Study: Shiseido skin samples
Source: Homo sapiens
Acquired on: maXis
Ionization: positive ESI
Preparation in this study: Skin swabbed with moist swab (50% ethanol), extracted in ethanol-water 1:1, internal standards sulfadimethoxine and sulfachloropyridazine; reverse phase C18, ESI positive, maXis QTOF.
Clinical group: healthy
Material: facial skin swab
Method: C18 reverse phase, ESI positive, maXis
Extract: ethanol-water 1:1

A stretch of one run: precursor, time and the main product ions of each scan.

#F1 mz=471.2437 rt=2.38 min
109.0284 = 33, 133.0861 = 24, 153.0547 = 28, 185.0791 = 22, 215.0905 = 52, 229.0988 = 21, 259.1166 = 100, 271.1129 = 39, 303.1396 = 45, 347.1708 = 31

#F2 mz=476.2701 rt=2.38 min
184.0523 = 34, 239.1464 = 52, 259.1165 = 100, 303.1444 = 94, 381.1112 = 36, 409.1879 = 36, 415.1515 = 37, 427.2195 = 48, 428.2334 = 61, 437.6801 = 47

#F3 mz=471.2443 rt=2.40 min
133.0861 = 20, 141.0531 = 32, 153.0545 = 23, 171.0705 = 26, 195.1221 = 23, 215.0955 = 49, 259.1187 = 100, 303.1420 = 76, 347.1799 = 42, 469.2545 = 21

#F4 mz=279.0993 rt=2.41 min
157.0187 = 48, 158.0432 = 53, 171.0722 = 42, 178.9998 = 100, 205.0199 = 75, 210.0553 = 40, 250.0461 = 42, 259.1066 = 49, 263.0755 = 40, 275.0254 = 47

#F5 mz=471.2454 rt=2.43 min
141.0548 = 44, 151.0942 = 27, 153.0532 = 100, 195.1212 = 48, 197.0823 = 30, 215.0913 = 57, 259.1178 = 69, 303.1425 = 47, 347.1615 = 42, 469.1640 = 31

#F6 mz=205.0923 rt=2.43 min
139.0509 = 2, 145.0185 = 1, 148.0536 = 2, 152.0592 = 1, 161.0651 = 12, 163.0282 = 1, 174.0755 = 1, 183.0782 = 28, 189.0427 = 5, 205.0909 = 100

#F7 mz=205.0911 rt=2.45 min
126.0429 = 1, 139.0519 = 5, 145.0164 = 1, 148.0600 = 2, 161.0643 = 19, 181.0369 = 1, 183.0784 = 32, 187.0263 = 1, 189.0446 = 4, 205.0913 = 100

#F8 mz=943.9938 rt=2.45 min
271.0745 = 14, 347.0904 = 11, 353.6744 = 12, 423.1179 = 13, 481.0811 = 14, 575.7017 = 12, 591.2676 = 11, 611.2014 = 11, 676.9176 = 16, 943.9958 = 100

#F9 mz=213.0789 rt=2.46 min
89.0587 = 19, 112.0154 = 17, 124.9730 = 25, 138.0315 = 62, 147.0332 = 22, 195.0964 = 22, 195.1361 = 22, 204.0717 = 24, 205.0176 = 27, 213.0770 = 100

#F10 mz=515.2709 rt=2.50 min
109.0305 = 20, 133.0838 = 21, 153.0543 = 30, 177.1132 = 23, 195.1206 = 40, 215.0937 = 44, 259.1192 = 100, 293.1280 = 92, 303.1473 = 46, 347.1685 = 99

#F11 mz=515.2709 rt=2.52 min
133.0877 = 15, 151.0960 = 9, 215.0939 = 16, 259.1160 = 26, 293.1253 = 100, 303.1442 = 40, 304.1492 = 18, 347.1710 = 42, 348.1804 = 16, 391.1994 = 26

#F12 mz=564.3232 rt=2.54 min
153.0534 = 19, 215.0903 = 20, 241.1049 = 18, 259.1163 = 39, 303.1441 = 31, 347.1681 = 75, 391.1963 = 53, 515.2697 = 100, 516.2729 = 23, 564.3239 = 26

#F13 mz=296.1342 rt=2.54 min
97.0300 = 39, 127.0361 = 25, 133.0499 = 64, 200.0768 = 23, 204.0702 = 25, 219.0813 = 26, 250.0765 = 54, 277.0870 = 23, 294.1379 = 36, 296.1313 = 100

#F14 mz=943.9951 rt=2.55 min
250.0747 = 7, 367.1066 = 5, 480.1786 = 16, 480.6779 = 10, 483.1848 = 100, 484.1879 = 28, 485.1910 = 7, 499.1525 = 7, 941.3719 = 5, 943.9888 = 18

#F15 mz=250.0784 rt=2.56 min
87.0421 = 6, 97.0271 = 8, 107.0496 = 14, 115.0374 = 8, 182.9939 = 5, 184.0557 = 15, 193.0615 = 34, 219.0147 = 7, 237.0347 = 6, 250.0777 = 100

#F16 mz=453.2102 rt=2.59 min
185.1236 = 2, 185.1433 = 2, 189.0492 = 2, 283.1850 = 2, 315.1397 = 9, 334.1099 = 3, 387.9922 = 2, 442.2228 = 2, 451.2151 = 20, 453.2084 = 100

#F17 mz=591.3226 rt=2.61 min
153.0548 = 37, 215.0914 = 19, 241.1077 = 21, 259.1175 = 43, 303.1436 = 66, 347.1691 = 87, 391.1957 = 100, 392.1989 = 21, 435.2223 = 47, 559.2968 = 22

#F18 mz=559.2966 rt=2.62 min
153.0554 = 30, 241.1081 = 28, 259.1180 = 22, 285.1292 = 34, 303.1425 = 65, 347.1696 = 100, 391.1970 = 54, 392.1970 = 27, 435.2266 = 27, 559.2897 = 32

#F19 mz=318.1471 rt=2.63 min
125.0990 = 6, 136.0500 = 6, 177.0092 = 7, 193.0614 = 7, 211.0845 = 7, 259.1369 = 6, 294.1238 = 10, 301.1106 = 7, 316.1401 = 29, 318.1467 = 100

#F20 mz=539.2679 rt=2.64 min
167.0652 = 2, 173.1322 = 2, 175.0368 = 2, 249.1105 = 2, 323.8939 = 2, 334.1146 = 2, 421.5180 = 2, 459.1909 = 2, 494.2218 = 2, 539.2678 = 100

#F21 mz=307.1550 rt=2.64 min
109.0312 = 60, 153.0536 = 93, 173.0743 = 68, 193.0683 = 79, 219.0880 = 65, 226.9647 = 58, 254.1240 = 73, 258.0837 = 100, 273.0620 = 58, 291.1367 = 92

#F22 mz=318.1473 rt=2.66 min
133.0851 = 47, 151.0963 = 100, 153.0541 = 40, 177.1092 = 27, 193.0624 = 25, 195.1227 = 78, 197.0839 = 28, 239.1486 = 33, 303.1452 = 48, 318.1494 = 65

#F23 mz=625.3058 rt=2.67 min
298.1139 = 2, 299.1166 = 2, 315.1356 = 4, 330.1660 = 2, 337.1487 = 4, 347.1727 = 2, 500.2419 = 3, 547.6227 = 2, 622.0341 = 8, 625.3035 = 100

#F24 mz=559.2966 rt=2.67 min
153.0537 = 68, 181.0440 = 25, 195.1241 = 36, 241.1036 = 32, 259.1149 = 47, 303.1432 = 100, 315.1487 = 31, 337.1503 = 25, 347.1696 = 69, 391.1995 = 38

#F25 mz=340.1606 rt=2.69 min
151.0947 = 10, 153.0551 = 11, 193.0620 = 15, 195.0663 = 9, 219.0789 = 13, 320.0980 = 17, 337.6577 = 20, 338.1541 = 75, 338.6583 = 19, 340.1598 = 100

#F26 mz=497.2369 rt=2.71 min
109.0306 = 5, 190.0450 = 5, 228.0670 = 5, 248.1151 = 6, 249.1173 = 7, 362.1702 = 6, 437.2317 = 13, 438.2374 = 8, 495.2390 = 100, 497.2371 = 52

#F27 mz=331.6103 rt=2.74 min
167.0700 = 30, 173.0792 = 85, 177.0082 = 24, 193.0659 = 31, 217.1019 = 27, 219.1038 = 46, 249.1098 = 47, 271.0463 = 26, 320.1011 = 100, 329.1037 = 53

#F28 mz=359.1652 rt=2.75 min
133.0863 = 3, 160.0575 = 2, 173.0788 = 4, 181.0483 = 3, 189.0417 = 5, 207.0535 = 4, 233.0710 = 5, 251.0825 = 3, 277.0946 = 3, 359.1656 = 100

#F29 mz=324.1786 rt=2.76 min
89.0588 = 84, 139.0219 = 72, 151.0940 = 99, 153.0544 = 100, 179.1030 = 63, 181.0464 = 77, 240.1566 = 69, 259.1212 = 68, 285.0652 = 61, 303.1468 = 94

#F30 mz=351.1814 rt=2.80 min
153.0541 = 39, 173.0782 = 74, 195.1205 = 42, 217.1030 = 64, 259.1215 = 37, 261.1318 = 100, 303.1440 = 25, 305.1547 = 52, 349.1879 = 22, 351.1794 = 21

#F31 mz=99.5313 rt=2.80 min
97.0183 = 71, 99.5288 = 100

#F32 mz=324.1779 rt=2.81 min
89.0586 = 93, 109.0256 = 75, 133.0857 = 80, 151.0947 = 95, 153.0545 = 71, 171.0620 = 78, 195.1283 = 70, 239.1531 = 100, 267.0901 = 55, 321.0851 = 70

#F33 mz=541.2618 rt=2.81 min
171.1079 = 8, 181.0509 = 27, 325.0889 = 10, 389.6561 = 9, 481.2545 = 9, 507.4939 = 15, 509.2414 = 9, 537.8766 = 11, 539.2642 = 100, 541.2626 = 87

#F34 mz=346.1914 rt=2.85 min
89.0603 = 57, 109.0298 = 50, 153.0542 = 100, 195.1216 = 54, 197.0869 = 40, 249.1117 = 52, 281.0070 = 50, 282.0168 = 33, 283.1820 = 34, 313.1081 = 33

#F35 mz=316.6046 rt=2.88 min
167.0714 = 44, 187.0775 = 36, 219.1021 = 37, 221.0813 = 20, 224.0667 = 23, 249.1133 = 72, 283.0445 = 23, 301.1539 = 27, 305.0977 = 100, 314.0973 = 35

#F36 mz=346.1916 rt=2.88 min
89.0578 = 65, 109.0237 = 60, 133.0848 = 60, 151.0993 = 53, 153.0535 = 62, 195.1237 = 72, 239.1471 = 61, 259.1178 = 100, 305.0977 = 80, 327.2048 = 71

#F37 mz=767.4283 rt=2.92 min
241.1074 = 67, 285.1322 = 42, 329.1598 = 37, 347.1703 = 35, 391.1966 = 66, 435.2239 = 88, 479.2471 = 100, 523.2761 = 61, 567.3008 = 47, 735.4044 = 37

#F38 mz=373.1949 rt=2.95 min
109.0331 = 40, 129.0504 = 29, 133.0849 = 64, 153.0534 = 100, 173.0821 = 96, 215.0890 = 41, 217.1015 = 78, 241.1161 = 31, 305.1597 = 37, 370.8529 = 35

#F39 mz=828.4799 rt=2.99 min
133.0863 = 12, 329.1584 = 10, 391.1971 = 17, 435.2201 = 20, 479.2474 = 20, 523.2768 = 22, 567.3001 = 21, 611.3320 = 12, 779.4246 = 19, 828.4773 = 100

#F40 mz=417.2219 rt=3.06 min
89.0621 = 35, 109.0269 = 38, 153.0535 = 34, 173.0757 = 36, 217.1026 = 48, 261.1320 = 47, 305.1562 = 100, 330.1110 = 75, 347.1655 = 31, 401.1631 = 33

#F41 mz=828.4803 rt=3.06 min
241.1069 = 25, 285.1360 = 22, 329.1633 = 29, 479.2468 = 43, 523.2725 = 30, 603.2185 = 26, 611.3269 = 29, 779.4225 = 34, 825.9664 = 21, 828.4837 = 100

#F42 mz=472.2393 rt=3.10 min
153.0548 = 5, 217.1041 = 11, 261.1302 = 6, 305.1555 = 8, 349.1835 = 7, 393.2076 = 6, 469.2299 = 15, 469.7310 = 15, 470.2311 = 8, 472.2379 = 100

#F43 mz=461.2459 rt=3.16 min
89.0578 = 34, 133.0876 = 25, 153.0566 = 51, 173.0776 = 36, 217.1028 = 50, 239.1510 = 25, 261.1296 = 100, 305.1477 = 28, 349.1832 = 47, 393.2110 = 44

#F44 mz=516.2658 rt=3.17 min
217.1047 = 17, 261.1337 = 14, 305.1570 = 13, 349.1830 = 14, 393.2108 = 5, 437.2365 = 8, 479.2533 = 5, 513.2548 = 15, 513.7722 = 11, 516.2656 = 100

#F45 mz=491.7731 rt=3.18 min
109.0291 = 30, 173.0779 = 41, 217.1045 = 45, 239.1513 = 38, 261.1304 = 100, 305.1585 = 41, 349.1861 = 66, 391.1925 = 31, 393.2104 = 34, 435.2264 = 40

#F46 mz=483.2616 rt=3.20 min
217.1056 = 96, 241.1092 = 54, 261.1310 = 85, 285.1404 = 55, 305.1542 = 70, 349.1805 = 100, 392.8350 = 49, 393.2107 = 70, 437.2326 = 82, 481.2677 = 57

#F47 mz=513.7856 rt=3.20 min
239.1488 = 96, 305.1505 = 83, 329.1575 = 58, 347.1675 = 66, 349.1854 = 100, 351.1623 = 55, 433.1246 = 54, 436.4666 = 54, 437.2319 = 86, 489.2533 = 61

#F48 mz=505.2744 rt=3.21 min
181.0529 = 62, 217.1182 = 50, 261.1324 = 100, 305.1550 = 90, 364.8611 = 56, 391.1891 = 65, 393.2150 = 82, 437.2325 = 65, 475.5355 = 52, 479.2542 = 92

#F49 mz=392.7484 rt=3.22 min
89.0613 = 75, 133.0843 = 87, 177.1144 = 100, 181.0484 = 29, 195.1221 = 20, 199.1289 = 27, 265.1613 = 21, 283.1772 = 37, 333.1677 = 23, 384.2369 = 29

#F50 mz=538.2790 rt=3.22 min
125.0622 = 5, 181.0532 = 5, 194.0870 = 6, 261.0987 = 5, 321.1278 = 5, 329.1622 = 6, 393.2123 = 8, 435.2187 = 5, 535.2681 = 13, 538.2772 = 100

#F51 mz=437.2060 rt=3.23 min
233.0736 = 41, 251.0761 = 44, 270.1207 = 31, 321.1963 = 36, 349.8911 = 39, 381.2001 = 33, 414.2037 = 100, 431.0206 = 31, 435.1913 = 50, 435.2607 = 70

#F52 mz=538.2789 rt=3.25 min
205.0907 = 12, 283.1753 = 14, 284.1775 = 23, 371.2253 = 12, 498.5047 = 14, 498.6595 = 12, 523.2646 = 21, 527.0012 = 13, 535.2589 = 35, 538.2802 = 100

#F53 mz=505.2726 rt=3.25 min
145.0699 = 51, 177.1177 = 73, 181.0457 = 52, 217.1045 = 64, 280.9180 = 57, 287.1454 = 65, 305.1580 = 73, 349.1885 = 100, 489.2724 = 55, 505.2760 = 56

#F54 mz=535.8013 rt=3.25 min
232.9105 = 41, 239.1536 = 46, 246.1460 = 44, 283.1761 = 87, 303.1424 = 46, 305.1596 = 79, 316.1382 = 53, 340.1073 = 46, 349.1784 = 100, 526.5044 = 41

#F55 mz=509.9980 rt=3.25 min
165.0894 = 38, 181.0459 = 41, 408.1895 = 28, 485.1903 = 32, 498.5002 = 100, 501.1767 = 33, 505.1723 = 29, 507.5177 = 71, 508.0053 = 80, 508.4960 = 35

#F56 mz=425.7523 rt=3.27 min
89.0585 = 34, 133.0863 = 100, 175.0977 = 13, 221.1624 = 12, 232.1271 = 14, 276.1559 = 14, 298.1709 = 15, 404.8000 = 12, 417.2396 = 20, 417.7451 = 12

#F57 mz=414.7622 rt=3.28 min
89.0604 = 41, 133.0873 = 76, 167.0699 = 35, 177.1125 = 58, 188.1006 = 26, 199.1236 = 22, 212.0903 = 27, 221.1410 = 54, 233.0791 = 100, 254.1407 = 24

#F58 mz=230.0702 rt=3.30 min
105.0281 = 28, 149.0599 = 21, 150.0622 = 43, 160.9908 = 18, 197.0183 = 17, 211.0662 = 26, 212.1094 = 19, 215.0233 = 65, 225.0657 = 26, 230.0700 = 100

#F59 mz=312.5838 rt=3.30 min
141.0934 = 17, 181.0498 = 66, 182.0490 = 19, 197.0117 = 27, 215.0230 = 18, 279.1409 = 18, 283.0238 = 18, 285.0707 = 27, 295.0438 = 100, 301.0750 = 60

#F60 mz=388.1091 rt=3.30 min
185.0770 = 85, 195.1008 = 85, 248.0930 = 95, 274.8939 = 83, 291.1239 = 90, 296.0806 = 94, 297.1470 = 81, 300.0921 = 85, 357.0878 = 100, 358.0946 = 84

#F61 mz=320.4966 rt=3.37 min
101.0618 = 90, 207.1248 = 72, 221.0813 = 63, 233.0674 = 60, 245.1980 = 62, 262.1252 = 100, 277.0746 = 62, 302.0513 = 59, 308.8831 = 59, 309.8940 = 66

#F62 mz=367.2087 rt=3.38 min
123.0418 = 6, 251.1245 = 34, 293.1369 = 7, 309.1685 = 18, 316.0716 = 8, 349.1992 = 11, 365.1229 = 7, 365.1487 = 12, 365.1936 = 15, 367.2090 = 100

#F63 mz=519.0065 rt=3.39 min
168.1431 = 37, 491.2632 = 44, 498.4985 = 71, 498.6674 = 38, 498.9962 = 57, 507.4944 = 68, 510.4998 = 38, 516.5074 = 73, 517.2180 = 41, 519.0067 = 100

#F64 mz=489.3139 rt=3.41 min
89.0625 = 29, 133.0854 = 48, 177.1147 = 47, 188.1055 = 36, 221.1375 = 33, 305.1573 = 27, 320.1869 = 25, 333.0621 = 27, 483.2825 = 100, 483.7909 = 24

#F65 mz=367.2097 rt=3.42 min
169.0851 = 6, 233.0774 = 6, 251.1286 = 20, 252.1295 = 7, 309.1624 = 9, 310.1689 = 6, 318.1416 = 7, 344.1117 = 6, 365.1931 = 25, 367.2082 = 100

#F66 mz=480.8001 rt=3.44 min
133.0857 = 42, 162.1352 = 30, 174.0297 = 39, 222.1521 = 26, 397.2293 = 27, 430.2172 = 32, 453.1392 = 31, 472.0550 = 28, 479.2291 = 33, 479.2812 = 100

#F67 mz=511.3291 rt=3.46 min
89.0610 = 37, 133.0863 = 64, 155.1091 = 21, 177.1118 = 100, 221.1371 = 44, 283.1738 = 23, 498.4933 = 25, 505.2866 = 52, 507.4989 = 30, 508.0109 = 25

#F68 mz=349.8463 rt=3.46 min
89.0579 = 34, 196.0595 = 24, 201.0575 = 20, 231.0560 = 27, 247.1364 = 19, 259.0968 = 20, 264.1543 = 19, 333.1159 = 21, 342.8543 = 22, 349.8441 = 100

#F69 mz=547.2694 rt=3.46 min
202.9602 = 20, 251.0799 = 28, 277.1053 = 24, 321.1178 = 21, 332.0167 = 21, 513.2726 = 37, 516.7866 = 25, 524.2646 = 100, 524.7815 = 22, 527.4956 = 26

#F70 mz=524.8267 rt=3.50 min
89.0597 = 100, 133.0853 = 77, 134.0867 = 15, 177.1120 = 74, 181.0490 = 38, 199.1241 = 23, 210.1142 = 21, 499.0081 = 21, 508.4887 = 14, 523.3112 = 20

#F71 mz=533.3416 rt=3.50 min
89.0603 = 33, 133.0866 = 100, 134.0851 = 20, 177.1160 = 28, 180.0738 = 16, 221.1377 = 33, 232.1264 = 21, 526.3225 = 30, 527.3068 = 22, 527.8012 = 19

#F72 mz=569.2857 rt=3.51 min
133.0852 = 100, 142.0596 = 30, 155.1022 = 28, 219.0736 = 42, 283.0990 = 32, 387.1534 = 30, 419.3930 = 33, 546.7909 = 47, 547.2819 = 37, 551.3022 = 47

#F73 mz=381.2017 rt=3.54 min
89.0590 = 51, 133.0849 = 28, 177.1154 = 23, 233.0720 = 14, 283.1804 = 18, 349.1839 = 14, 355.0310 = 10, 359.6539 = 11, 379.1969 = 100, 381.2032 = 35

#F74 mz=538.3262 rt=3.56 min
87.0472 = 100, 95.0102 = 50, 133.0847 = 64, 177.0618 = 54, 261.8742 = 62, 293.2074 = 46, 295.1622 = 57, 447.8992 = 50, 517.1821 = 47, 536.2382 = 48

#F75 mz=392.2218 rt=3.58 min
89.0600 = 58, 102.0660 = 13, 117.0910 = 8, 133.0857 = 100, 155.0970 = 10, 177.1116 = 49, 221.1388 = 19, 233.0688 = 5, 283.1736 = 14, 327.2054 = 11

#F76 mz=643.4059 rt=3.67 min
89.0608 = 33, 124.0782 = 18, 133.0841 = 100, 177.1120 = 84, 221.1391 = 43, 239.0361 = 17, 287.1440 = 13, 634.9071 = 22, 637.3741 = 68, 643.4116 = 23

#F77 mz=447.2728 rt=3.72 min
80.0550 = 11, 89.0598 = 53, 102.0678 = 18, 133.0865 = 100, 146.0966 = 15, 155.0991 = 11, 177.1124 = 64, 199.1235 = 10, 221.1405 = 11, 283.1779 = 13

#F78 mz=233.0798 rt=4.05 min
140.0769 = 10, 146.9776 = 11, 173.2162 = 7, 203.0706 = 10, 207.0599 = 17, 213.0912 = 15, 213.9215 = 12, 215.0175 = 13, 216.1090 = 10, 233.0797 = 100

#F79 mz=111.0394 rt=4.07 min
74.9780 = 43, 75.9433 = 35, 87.0017 = 9, 88.0237 = 100, 97.0304 = 95

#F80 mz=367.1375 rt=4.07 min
123.1258 = 18, 130.1594 = 12, 137.0600 = 14, 173.1169 = 13, 187.1120 = 16, 338.1715 = 17, 365.1307 = 26, 365.1948 = 30, 365.2722 = 21, 367.1346 = 100

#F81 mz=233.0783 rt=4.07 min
157.1107 = 7, 169.1975 = 8, 175.0239 = 12, 198.9356 = 10, 213.1214 = 3, 233.0753 = 100

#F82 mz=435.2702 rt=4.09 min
124.0807 = 6, 233.0817 = 8, 253.1283 = 5, 320.1861 = 5, 335.1812 = 6, 377.2330 = 7, 418.2663 = 6, 426.8492 = 5, 433.2558 = 16, 435.2681 = 100

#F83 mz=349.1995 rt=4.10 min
162.1003 = 16, 181.0849 = 14, 239.1132 = 17, 309.9810 = 15, 319.1906 = 13, 319.8901 = 18, 324.6631 = 14, 341.1589 = 28, 347.2116 = 31, 349.1984 = 100

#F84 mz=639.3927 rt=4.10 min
178.1161 = 17, 354.2038 = 21, 469.0291 = 15, 485.1247 = 15, 502.0197 = 15, 581.8126 = 16, 636.2130 = 29, 637.3124 = 17, 637.3936 = 17, 639.3930 = 100

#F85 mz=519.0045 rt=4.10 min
135.0847 = 48, 258.1162 = 52, 290.1087 = 49, 297.1986 = 49, 413.2628 = 55, 442.4798 = 100, 474.4378 = 61, 507.5012 = 89, 508.9915 = 50, 517.2706 = 74

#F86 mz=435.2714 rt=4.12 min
215.0236 = 5, 221.1030 = 6, 238.1453 = 6, 252.9467 = 5, 335.1823 = 7, 370.9828 = 6, 377.3779 = 8, 401.2812 = 6, 433.2547 = 24, 435.2702 = 100

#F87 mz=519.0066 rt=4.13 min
103.0765 = 42, 133.0833 = 33, 177.1119 = 54, 191.1283 = 29, 344.0638 = 33, 451.5080 = 30, 498.4943 = 51, 499.4864 = 29, 507.4987 = 100, 517.3093 = 42

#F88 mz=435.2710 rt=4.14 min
99.0653 = 7, 133.0884 = 8, 180.1048 = 7, 181.0498 = 10, 195.0717 = 12, 200.0842 = 7, 203.1029 = 8, 433.2202 = 10, 433.2568 = 25, 435.2718 = 100

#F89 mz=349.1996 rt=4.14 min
99.0805 = 14, 148.8732 = 18, 151.0991 = 22, 173.1166 = 14, 211.1558 = 18, 255.0938 = 17, 277.2176 = 19, 295.2237 = 16, 328.1572 = 19, 349.1961 = 100

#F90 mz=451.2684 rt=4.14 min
117.0933 = 8, 205.0865 = 10, 227.1079 = 9, 231.1138 = 8, 279.0784 = 9, 391.2453 = 8, 433.2948 = 10, 449.1718 = 9, 449.2571 = 19, 451.2676 = 100

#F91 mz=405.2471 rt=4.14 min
149.0632 = 25, 217.1438 = 100, 229.0557 = 27, 245.1771 = 25, 246.1421 = 26, 260.0876 = 25, 260.9258 = 41, 270.2450 = 30, 313.0988 = 27, 386.1127 = 27

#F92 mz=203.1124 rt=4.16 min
93.0703 = 20, 95.0891 = 21, 105.0379 = 37, 127.0386 = 25, 162.1058 = 30, 176.0945 = 31, 185.1045 = 26, 194.1067 = 100, 196.0984 = 28, 203.1117 = 83

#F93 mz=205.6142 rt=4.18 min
99.0806 = 21, 152.9424 = 20, 157.0141 = 17, 164.0753 = 23, 167.0941 = 19, 185.1028 = 50, 186.1148 = 22, 194.1050 = 78, 195.1063 = 19, 203.1107 = 100

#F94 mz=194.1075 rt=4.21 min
123.1271 = 61, 135.0457 = 14, 138.9623 = 34, 159.0078 = 20, 174.9703 = 100, 175.1479 = 64, 176.9822 = 55

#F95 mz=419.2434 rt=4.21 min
103.0933 = 29, 133.0825 = 16, 202.1167 = 16, 206.0836 = 18, 288.1458 = 17, 350.7327 = 20, 367.2846 = 16, 417.2307 = 36, 417.2696 = 37, 419.2424 = 100

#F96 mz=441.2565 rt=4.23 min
103.0752 = 21, 117.0915 = 11, 127.1021 = 8, 147.0998 = 31, 155.0792 = 9, 158.0908 = 10, 230.9305 = 14, 380.2921 = 9, 438.7791 = 16, 441.2559 = 100

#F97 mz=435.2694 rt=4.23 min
89.0588 = 20, 117.0936 = 18, 133.0876 = 34, 267.1357 = 17, 311.1277 = 20, 319.2286 = 15, 345.1906 = 18, 433.2216 = 26, 433.2508 = 30, 435.2726 = 100

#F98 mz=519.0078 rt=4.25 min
89.0589 = 69, 247.9275 = 41, 404.4877 = 41, 498.4960 = 95, 499.9790 = 35, 507.4964 = 100, 508.0003 = 53, 516.2590 = 52, 516.3846 = 47, 517.3036 = 62

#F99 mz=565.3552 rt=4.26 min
177.1129 = 14, 179.1023 = 7, 263.1071 = 5, 267.1122 = 5, 301.8379 = 7, 361.1700 = 7, 419.2167 = 6, 517.1106 = 5, 563.3455 = 25, 565.3592 = 100

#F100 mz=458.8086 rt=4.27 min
103.0775 = 94, 118.0928 = 58, 133.0842 = 62, 176.0848 = 37, 221.1368 = 51, 347.1093 = 40, 395.0745 = 36, 416.2344 = 39, 456.9121 = 35, 457.2420 = 100
